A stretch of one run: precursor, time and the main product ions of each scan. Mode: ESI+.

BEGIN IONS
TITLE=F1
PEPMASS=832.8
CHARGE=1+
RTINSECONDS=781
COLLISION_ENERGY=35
424.9 6
431.0 4
560.9 13
696.1 12
696.9 100
717.8 5
718.7 12
738.0 2
738.8 14
813.9 6
814.9 12
832.8 2
END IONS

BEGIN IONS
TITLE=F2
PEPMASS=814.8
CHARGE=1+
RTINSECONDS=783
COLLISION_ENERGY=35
541.8 4
542.8 4
677.2 4
678.1 40
678.8 47
683.0 4
696.7 4
699.0 6
699.9 36
700.8 100
717.7 4
718.6 4
720.9 26
728.5 3
768.5 6
776.6 4
778.8 6
795.0 4
795.8 17
796.8 80
797.8 6
814.5 13
END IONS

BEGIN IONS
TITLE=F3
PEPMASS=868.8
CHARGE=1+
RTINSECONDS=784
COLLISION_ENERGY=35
466.9 5
596.8 6
731.7 25
732.8 48
753.8 24
754.7 51
771.5 4
772.4 6
773.5 9
774.7 35
792.8 4
799.6 5
804.7 4
821.6 4
822.6 5
832.9 8
836.6 4
849.0 5
849.9 39
850.7 100
851.7 8
868.8 11
END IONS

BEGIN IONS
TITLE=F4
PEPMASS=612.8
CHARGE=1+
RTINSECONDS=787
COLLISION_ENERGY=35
476.0 19
477.0 19
480.9 4
493.8 3
494.5 4
497.9 14
499.0 37
517.8 21
518.8 100
519.7 3
520.6 4
535.3 3
536.9 7
548.7 6
565.9 6
571.0 3
576.9 4
593.0 6
593.9 78
594.9 53
596.1 4
612.9 5
END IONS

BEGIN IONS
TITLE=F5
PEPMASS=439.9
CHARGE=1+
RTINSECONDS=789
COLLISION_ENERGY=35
158.7 3
172.9 3
303.0 26
304.0 9
306.8 7
324.9 6
325.8 33
343.6 10
345.0 31
345.9 11
354.0 3
354.9 4
362.9 5
394.9 5
395.6 6
398.1 4
403.9 12
419.2 6
420.8 77
421.9 100
422.9 23
439.7 10
END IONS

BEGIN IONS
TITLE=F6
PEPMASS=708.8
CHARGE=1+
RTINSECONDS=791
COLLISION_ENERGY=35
459.0 6
572.9 93
592.5 8
593.7 24
594.9 35
612.8 6
614.0 26
614.9 94
616.0 6
628.7 7
632.2 13
632.9 7
662.3 6
672.2 9
676.9 6
688.0 5
688.6 5
690.0 30
690.7 100
691.8 7
708.5 20
709.2 5
END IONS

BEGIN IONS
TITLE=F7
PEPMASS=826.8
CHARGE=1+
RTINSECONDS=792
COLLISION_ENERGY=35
544.9 3
560.9 6
689.8 18
690.9 100
708.4 8
712.0 13
712.9 21
729.5 3
731.1 3
732.6 28
740.7 2
763.8 2
780.8 2
790.9 4
807.7 10
808.7 33
826.6 4
END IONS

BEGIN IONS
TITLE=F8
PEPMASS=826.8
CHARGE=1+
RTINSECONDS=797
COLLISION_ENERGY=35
555.0 2
560.9 7
689.7 15
690.9 100
696.8 2
707.6 5
708.4 6
711.7 12
712.7 26
729.7 2
730.8 4
731.9 5
732.7 22
750.4 2
780.4 3
781.0 2
781.9 2
790.7 2
807.8 17
808.7 27
END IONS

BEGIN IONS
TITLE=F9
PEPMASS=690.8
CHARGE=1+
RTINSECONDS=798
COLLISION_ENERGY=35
554.2 5
555.1 16
572.6 5
575.5 2
576.7 15
594.9 2
596.8 100
604.9 3
613.6 3
614.6 8
644.7 3
671.7 7
672.8 39
690.7 6
END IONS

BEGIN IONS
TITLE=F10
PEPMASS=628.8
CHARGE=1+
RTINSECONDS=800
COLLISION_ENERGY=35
424.8 36
491.9 44
492.8 23
513.8 20
514.8 26
531.8 16
533.6 54
534.7 100
542.9 13
552.4 18
556.2 8
565.2 7
581.7 7
583.9 16
584.8 10
590.7 7
591.8 14
592.7 11
609.7 94
610.8 75
611.6 11
628.5 11
END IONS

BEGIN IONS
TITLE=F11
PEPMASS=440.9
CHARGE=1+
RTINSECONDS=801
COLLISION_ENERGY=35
158.9 34
294.9 3
303.4 3
304.2 6
305.1 4
325.1 5
326.0 17
326.9 8
343.9 2
345.2 8
346.7 30
355.1 4
364.1 3
396.9 4
412.1 4
414.8 3
421.2 9
421.9 52
422.8 100
423.9 13
440.8 10
END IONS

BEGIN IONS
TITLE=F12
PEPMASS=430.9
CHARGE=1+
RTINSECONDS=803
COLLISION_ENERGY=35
159.0 100
295.0 22
316.9 3
336.9 46
341.1 4
342.1 9
343.1 7
411.9 5
412.9 16
430.7 6
END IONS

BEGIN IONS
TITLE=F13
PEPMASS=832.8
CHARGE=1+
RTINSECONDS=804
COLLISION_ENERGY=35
424.8 7
431.0 5
560.8 12
696.1 16
696.9 100
717.7 6
718.8 19
737.9 2
738.8 15
796.0 2
813.6 6
814.7 18
END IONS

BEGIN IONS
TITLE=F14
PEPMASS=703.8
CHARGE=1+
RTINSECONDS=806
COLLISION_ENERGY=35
295.0 24
296.2 3
430.9 25
549.1 3
566.8 100
567.8 52
588.9 27
589.8 36
607.0 7
607.6 6
609.0 27
609.8 56
618.6 11
626.8 8
627.6 10
657.8 9
667.8 10
683.7 5
685.0 46
685.8 36
686.8 4
703.8 7
END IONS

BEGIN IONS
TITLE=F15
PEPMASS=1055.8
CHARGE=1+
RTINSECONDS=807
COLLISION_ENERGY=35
653.3 7
668.7 8
782.8 8
805.6 6
826.0 7
918.6 69
919.7 100
923.9 6
937.1 6
940.8 27
941.7 54
959.4 17
961.0 6
961.7 32
969.7 7
970.6 9
981.7 5
998.6 11
1019.5 5
1036.9 15
1037.6 32
1055.6 6
END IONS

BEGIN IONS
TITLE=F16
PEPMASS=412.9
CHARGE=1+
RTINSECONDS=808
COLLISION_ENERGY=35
158.8 2
204.9 3
276.9 15
298.9 100
302.9 5
304.2 3
316.9 28
318.8 29
320.9 3
325.0 3
341.1 3
349.9 4
368.8 5
372.2 2
374.9 2
376.3 3
377.1 3
392.8 3
394.1 31
394.8 67
395.8 8
412.7 6
END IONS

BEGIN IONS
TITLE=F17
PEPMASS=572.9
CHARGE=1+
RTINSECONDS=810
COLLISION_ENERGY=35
436.8 47
458.0 4
458.9 38
476.8 5
478.3 8
479.0 15
487.9 2
496.2 3
528.0 5
534.9 3
536.1 4
537.0 3
552.8 7
553.9 8
554.8 100
555.8 8
572.7 11
END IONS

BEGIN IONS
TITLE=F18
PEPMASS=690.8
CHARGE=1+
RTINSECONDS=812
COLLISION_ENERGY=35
502.6 2
553.8 10
554.8 29
560.7 3
571.7 3
572.4 3
576.1 13
576.9 13
595.0 6
596.8 100
605.5 2
614.4 17
632.5 2
652.8 3
654.7 3
670.4 3
671.9 10
672.8 39
673.6 6
691.0 2
END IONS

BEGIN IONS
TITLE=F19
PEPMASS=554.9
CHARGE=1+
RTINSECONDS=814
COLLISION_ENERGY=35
417.5 4
418.6 36
424.8 4
439.8 4
441.0 20
460.0 17
460.9 63
462.1 6
478.0 6
478.9 5
497.4 4
510.9 4
516.6 5
517.9 4
519.0 6
530.9 4
534.8 19
536.1 36
537.0 100
537.8 6
545.6 6
554.6 19
END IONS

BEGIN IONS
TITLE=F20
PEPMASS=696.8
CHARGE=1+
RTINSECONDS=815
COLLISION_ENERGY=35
560.3 14
561.0 100
582.8 8
602.6 31
621.1 2
677.7 3
678.8 12
END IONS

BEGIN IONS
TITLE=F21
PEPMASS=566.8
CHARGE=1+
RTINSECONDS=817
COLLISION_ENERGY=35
431.0 100
451.9 4
452.9 15
470.6 3
472.3 9
472.9 23
490.6 2
530.9 3
546.8 2
547.8 13
548.8 51
549.7 3
567.2 3
END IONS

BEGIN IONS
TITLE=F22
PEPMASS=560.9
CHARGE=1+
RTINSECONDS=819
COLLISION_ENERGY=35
159.0 17
423.6 4
424.9 49
445.7 4
447.0 22
464.9 3
466.7 100
476.9 3
484.5 7
497.9 5
515.0 6
516.4 6
517.0 4
519.9 3
524.0 5
524.9 8
533.0 3
541.0 10
542.2 52
542.8 82
543.7 14
560.7 18
END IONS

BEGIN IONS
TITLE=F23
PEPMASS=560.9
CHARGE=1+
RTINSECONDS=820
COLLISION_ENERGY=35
158.9 11
424.3 13
425.0 33
446.1 8
446.9 22
464.8 4
466.2 7
466.8 72
467.9 4
483.6 3
484.7 3
488.9 3
498.0 4
514.9 4
516.9 4
523.5 3
525.0 11
541.7 24
542.7 100
543.8 7
557.0 3
560.9 14
END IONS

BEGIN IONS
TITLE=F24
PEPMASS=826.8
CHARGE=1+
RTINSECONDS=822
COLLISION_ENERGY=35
544.8 2
561.0 3
689.7 22
690.9 100
696.8 5
708.1 8
708.9 2
711.8 19
712.7 38
729.7 4
730.6 4
732.3 10
732.9 21
750.0 2
780.8 3
783.0 2
790.9 5
806.9 4
808.0 16
808.8 34
809.8 2
826.6 7
END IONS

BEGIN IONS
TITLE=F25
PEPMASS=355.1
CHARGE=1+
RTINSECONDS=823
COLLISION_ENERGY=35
159.0 3
260.9 3
267.0 100
284.9 14
337.0 13
339.1 3
END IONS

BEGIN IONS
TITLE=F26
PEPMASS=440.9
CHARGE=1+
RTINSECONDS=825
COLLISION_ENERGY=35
159.0 27
304.1 10
304.9 10
324.4 3
326.0 17
327.0 5
343.0 3
343.7 3
345.8 5
346.9 27
356.0 4
360.8 2
383.1 2
397.0 8
401.7 3
410.1 3
420.7 10
422.1 69
423.0 100
423.8 10
438.9 4
440.9 14
END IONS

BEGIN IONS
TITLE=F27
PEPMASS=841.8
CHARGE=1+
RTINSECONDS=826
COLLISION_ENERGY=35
560.0 8
561.0 10
704.7 100
705.7 92
708.8 17
709.8 7
726.9 77
727.9 84
744.5 8
745.3 20
746.0 15
747.0 37
747.9 24
756.7 15
778.8 8
795.6 9
805.7 16
822.2 27
823.2 100
823.8 93
824.6 8
841.7 19
END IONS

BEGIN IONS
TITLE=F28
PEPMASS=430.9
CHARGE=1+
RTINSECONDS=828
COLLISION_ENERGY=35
158.9 100
294.1 2
295.0 20
316.9 4
336.8 69
341.0 5
342.1 11
342.9 7
411.8 4
412.7 19
430.8 3
END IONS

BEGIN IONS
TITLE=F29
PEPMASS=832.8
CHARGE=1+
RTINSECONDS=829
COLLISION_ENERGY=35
424.9 4
430.9 3
560.2 2
560.9 8
696.7 100
717.7 6
718.7 17
738.7 20
786.6 2
796.8 3
812.9 2
813.7 4
814.6 18
832.6 2
END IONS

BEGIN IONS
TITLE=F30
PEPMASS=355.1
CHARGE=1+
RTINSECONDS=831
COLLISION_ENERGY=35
260.9 3
267.0 100
285.1 9
336.9 11
338.1 2
339.1 5
END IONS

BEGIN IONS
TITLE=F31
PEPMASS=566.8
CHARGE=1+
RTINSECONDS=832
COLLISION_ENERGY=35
336.9 2
431.0 100
451.8 5
452.8 14
472.8 32
530.8 3
546.6 2
547.9 12
548.8 47
549.9 4
566.7 5
END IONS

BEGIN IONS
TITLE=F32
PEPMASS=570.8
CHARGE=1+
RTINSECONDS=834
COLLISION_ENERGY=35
433.7 8
434.9 18
456.2 9
456.9 43
474.4 7
475.0 6
476.7 30
485.9 3
493.4 3
494.8 5
507.5 4
516.9 3
526.3 5
527.0 3
534.0 4
534.8 8
550.9 5
552.0 30
552.9 100
553.9 6
569.2 3
570.7 18
END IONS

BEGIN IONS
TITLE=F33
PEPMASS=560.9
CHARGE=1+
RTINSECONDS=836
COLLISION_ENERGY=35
159.0 6
381.1 2
423.9 6
424.9 41
430.9 3
446.1 8
447.1 9
464.6 4
466.7 72
475.8 2
484.7 5
502.7 4
514.9 4
517.0 9
524.8 5
529.0 3
540.2 4
541.3 6
542.2 31
542.9 100
544.0 6
560.8 14
END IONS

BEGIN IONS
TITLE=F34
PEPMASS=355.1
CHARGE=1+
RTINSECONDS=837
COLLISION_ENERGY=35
261.0 2
267.0 100
284.9 11
337.0 14
339.2 4
END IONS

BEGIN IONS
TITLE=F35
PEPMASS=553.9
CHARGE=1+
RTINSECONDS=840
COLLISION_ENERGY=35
158.9 11
417.1 17
418.0 8
438.9 12
439.9 14
441.7 4
458.9 17
459.8 20
460.9 4
468.8 16
477.8 4
490.3 4
499.2 4
507.9 3
509.0 5
516.9 4
517.9 11
533.7 5
535.1 41
535.8 100
536.7 21
554.0 10
END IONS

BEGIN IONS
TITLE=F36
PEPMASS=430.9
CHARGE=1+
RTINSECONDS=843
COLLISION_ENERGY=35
158.9 100
164.8 2
294.8 25
317.0 4
334.8 2
336.8 85
340.9 5
342.1 14
343.1 9
411.9 8
412.9 23
414.0 2
430.8 2
END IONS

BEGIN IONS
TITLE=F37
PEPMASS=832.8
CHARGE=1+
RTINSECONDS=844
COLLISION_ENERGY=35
425.0 7
431.0 2
560.9 14
696.3 44
696.9 100
717.9 9
718.9 24
738.1 5
738.8 21
814.0 12
814.7 23
815.6 2
832.6 4
END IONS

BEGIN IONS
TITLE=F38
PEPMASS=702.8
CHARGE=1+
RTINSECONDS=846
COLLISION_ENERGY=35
294.9 3
430.9 4
472.9 2
566.7 100
567.5 4
587.9 5
588.9 15
606.9 3
608.3 16
609.0 27
609.9 2
613.6 2
618.0 2
626.1 3
627.0 3
664.8 2
666.8 5
683.0 4
684.0 7
684.8 36
685.8 3
703.1 2
END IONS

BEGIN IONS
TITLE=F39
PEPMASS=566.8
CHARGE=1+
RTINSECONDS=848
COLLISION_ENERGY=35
431.0 100
451.9 3
452.9 11
472.2 5
472.9 27
531.0 3
548.0 16
548.8 43
549.8 4
566.9 10
END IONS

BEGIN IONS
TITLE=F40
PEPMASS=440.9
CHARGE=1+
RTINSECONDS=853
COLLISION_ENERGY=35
158.9 37
302.8 3
304.0 6
304.8 6
325.8 22
326.8 9
343.5 3
346.2 14
347.0 23
377.9 2
396.7 11
398.8 3
402.7 5
405.1 8
410.3 2
411.2 4
421.2 23
422.0 69
422.9 100
423.8 16
440.8 9
END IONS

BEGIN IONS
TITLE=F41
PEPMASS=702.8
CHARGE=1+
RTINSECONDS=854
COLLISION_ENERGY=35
295.0 6
430.9 3
565.7 10
566.7 100
567.6 2
587.8 3
588.8 21
606.6 2
608.1 6
608.8 31
609.7 4
622.6 2
625.8 3
627.1 2
656.8 4
666.9 4
682.9 2
683.9 9
684.8 40
702.7 5
END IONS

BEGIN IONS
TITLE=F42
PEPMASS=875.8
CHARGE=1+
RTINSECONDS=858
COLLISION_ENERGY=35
561.1 6
593.0 5
738.8 69
739.7 58
749.8 4
760.0 7
760.8 73
761.8 100
778.9 25
780.0 16
780.9 20
781.8 48
807.9 5
811.7 6
812.4 7
829.7 17
838.8 8
839.7 6
856.7 99
857.7 94
858.7 12
875.6 21
END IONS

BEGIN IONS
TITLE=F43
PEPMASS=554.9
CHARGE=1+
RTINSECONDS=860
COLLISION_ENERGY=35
417.2 3
417.9 7
418.9 24
440.2 7
440.9 23
459.1 6
459.7 9
460.8 77
461.8 6
478.2 10
479.0 7
508.8 5
510.9 4
518.2 4
518.8 4
524.8 3
528.9 4
534.9 10
536.2 50
536.9 100
537.8 13
554.7 29
END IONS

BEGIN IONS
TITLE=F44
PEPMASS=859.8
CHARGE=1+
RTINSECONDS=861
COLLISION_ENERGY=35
566.6 8
577.0 5
696.9 6
722.7 37
723.7 51
744.8 45
745.7 100
761.7 5
763.7 20
764.9 31
765.7 26
783.3 6
813.6 9
815.5 5
822.9 8
823.8 12
837.0 6
838.9 4
840.9 45
841.7 72
842.8 16
859.6 14
END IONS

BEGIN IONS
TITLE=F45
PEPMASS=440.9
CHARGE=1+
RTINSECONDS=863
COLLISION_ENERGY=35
158.9 41
304.0 8
305.0 10
325.9 27
326.9 8
343.6 6
344.6 4
345.9 9
347.0 25
360.0 7
360.9 7
395.8 5
397.0 8
397.8 3
400.0 4
404.8 6
411.4 3
421.1 19
422.0 81
423.0 100
424.0 21
440.7 13
END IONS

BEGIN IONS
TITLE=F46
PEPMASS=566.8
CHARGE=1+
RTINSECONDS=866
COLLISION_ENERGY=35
336.8 3
430.8 100
451.9 5
452.9 13
469.8 3
472.2 7
472.9 23
547.9 13
548.9 40
549.9 4
566.7 5
END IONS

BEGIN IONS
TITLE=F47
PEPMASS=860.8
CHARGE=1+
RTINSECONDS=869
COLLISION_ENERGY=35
589.0 5
723.7 24
724.7 72
743.0 10
745.7 100
746.7 95
763.5 10
764.5 17
765.8 10
766.8 26
775.5 10
796.7 5
797.8 16
799.0 8
814.8 10
824.6 12
828.2 5
840.8 7
841.9 47
842.7 96
843.7 14
860.4 12
END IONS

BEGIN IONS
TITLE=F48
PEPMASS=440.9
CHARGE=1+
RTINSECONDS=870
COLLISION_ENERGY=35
158.9 36
301.2 3
303.7 6
304.8 12
325.9 23
327.0 3
343.8 4
344.8 3
346.0 11
346.8 25
395.0 8
397.0 8
398.9 3
399.9 4
403.8 6
404.9 5
418.0 3
420.9 8
421.9 84
422.9 100
424.0 18
440.8 9
END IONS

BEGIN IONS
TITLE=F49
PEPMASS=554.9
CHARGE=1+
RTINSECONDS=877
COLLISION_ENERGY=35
409.1 9
418.0 4
418.9 22
424.8 9
440.2 6
440.9 18
458.8 3
459.8 5
460.9 63
466.5 4
477.5 4
478.6 7
492.0 4
508.8 5
510.2 8
516.9 4
518.8 12
534.9 10
536.2 35
536.9 100
537.9 23
554.9 12
END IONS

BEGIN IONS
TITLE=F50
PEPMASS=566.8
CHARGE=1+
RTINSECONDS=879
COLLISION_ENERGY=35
430.8 100
451.8 3
452.9 21
470.5 2
471.7 4
472.8 39
490.8 2
530.9 5
546.5 2
548.1 15
548.8 40
549.8 8
566.8 4
END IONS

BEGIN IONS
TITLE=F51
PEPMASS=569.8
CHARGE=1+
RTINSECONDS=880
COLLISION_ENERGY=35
432.7 23
433.9 9
454.8 38
455.9 21
472.7 13
473.9 4
475.0 15
475.9 12
476.7 4
494.2 5
511.9 3
523.9 4
525.1 2
525.8 3
527.2 3
533.9 12
549.2 2
549.8 3
550.8 45
551.8 100
552.8 11
569.9 16
END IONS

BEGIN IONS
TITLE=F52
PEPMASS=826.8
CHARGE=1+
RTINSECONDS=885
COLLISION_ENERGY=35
561.0 5
689.2 7
689.9 29
690.8 100
695.0 5
696.8 5
707.7 5
711.7 18
712.7 50
713.6 4
730.6 4
732.2 17
732.9 28
734.1 4
750.2 4
780.8 6
788.7 4
790.4 7
807.9 28
808.7 51
809.6 4
826.6 5
END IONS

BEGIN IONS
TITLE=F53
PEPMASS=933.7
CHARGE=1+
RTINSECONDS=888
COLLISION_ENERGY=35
796.8 60
797.7 88
800.8 9
803.7 7
818.8 100
819.8 70
837.2 20
839.6 23
852.9 12
857.7 15
869.8 9
880.1 6
886.9 7
887.7 17
895.6 7
896.8 8
897.6 7
913.8 15
914.7 47
915.5 74
916.3 24
933.6 12
END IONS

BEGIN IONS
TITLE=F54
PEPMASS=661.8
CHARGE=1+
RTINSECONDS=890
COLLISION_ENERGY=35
524.9 12
525.9 32
546.7 33
547.6 73
565.4 12
566.8 64
567.8 78
573.8 7
576.8 12
585.6 15
607.8 8
615.9 10
617.0 7
623.8 7
625.1 8
626.0 12
634.2 7
642.1 8
643.0 86
643.8 100
644.8 18
661.5 15
END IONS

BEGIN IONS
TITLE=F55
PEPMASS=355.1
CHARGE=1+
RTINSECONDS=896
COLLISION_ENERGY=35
260.9 3
267.0 100
284.9 12
336.8 18
339.1 5
355.0 2
END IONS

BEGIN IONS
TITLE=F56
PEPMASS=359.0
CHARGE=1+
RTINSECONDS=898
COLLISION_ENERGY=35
222.9 3
264.3 2
265.0 7
268.1 2
269.1 4
270.1 7
271.1 3
278.9 5
317.1 3
327.1 3
338.9 4
340.3 5
340.9 100
341.8 5
342.9 3
358.9 12
END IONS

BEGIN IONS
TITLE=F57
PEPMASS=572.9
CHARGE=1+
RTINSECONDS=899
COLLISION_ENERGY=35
436.4 5
437.0 49
457.9 9
458.9 31
476.9 3
477.9 3
478.9 39
487.0 5
496.7 4
509.9 4
526.7 2
528.0 4
528.8 5
537.0 11
546.5 3
552.6 5
553.9 14
554.8 100
555.8 13
571.4 4
573.1 10
END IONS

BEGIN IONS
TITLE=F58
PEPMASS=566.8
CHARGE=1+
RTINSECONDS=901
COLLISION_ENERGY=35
421.3 2
431.0 100
452.0 3
452.9 16
470.9 3
472.9 42
481.0 2
529.9 2
531.0 4
547.1 3
547.9 19
548.8 40
549.7 7
567.0 5
END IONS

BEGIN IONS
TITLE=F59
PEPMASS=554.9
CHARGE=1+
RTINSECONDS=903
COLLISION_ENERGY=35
409.3 19
418.0 4
419.0 14
424.9 7
440.8 23
458.1 6
458.8 5
460.2 20
460.9 43
462.0 4
477.8 6
478.5 8
508.5 5
509.7 4
510.4 10
511.2 8
518.8 7
534.9 9
536.0 27
536.8 100
537.9 10
554.9 15
END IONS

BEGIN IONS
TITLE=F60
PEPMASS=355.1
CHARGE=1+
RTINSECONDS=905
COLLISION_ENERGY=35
267.1 100
284.8 12
336.9 19
337.9 3
339.0 5
354.8 2
END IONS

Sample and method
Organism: Homo sapiens
Acquired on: Thermo LTQ XL
Run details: method: gel loaded with 175ug_Peptide; treatment: exercise on treadmill; material: sweat; fraction: gel slice 10; chromatography: Reversed phase; Easy-Spray PepMap 50µm x 150µm, 100Å, 2µm
Title: The in-gel proteomic characterization of exercise-induced sweat - (part III)
Repository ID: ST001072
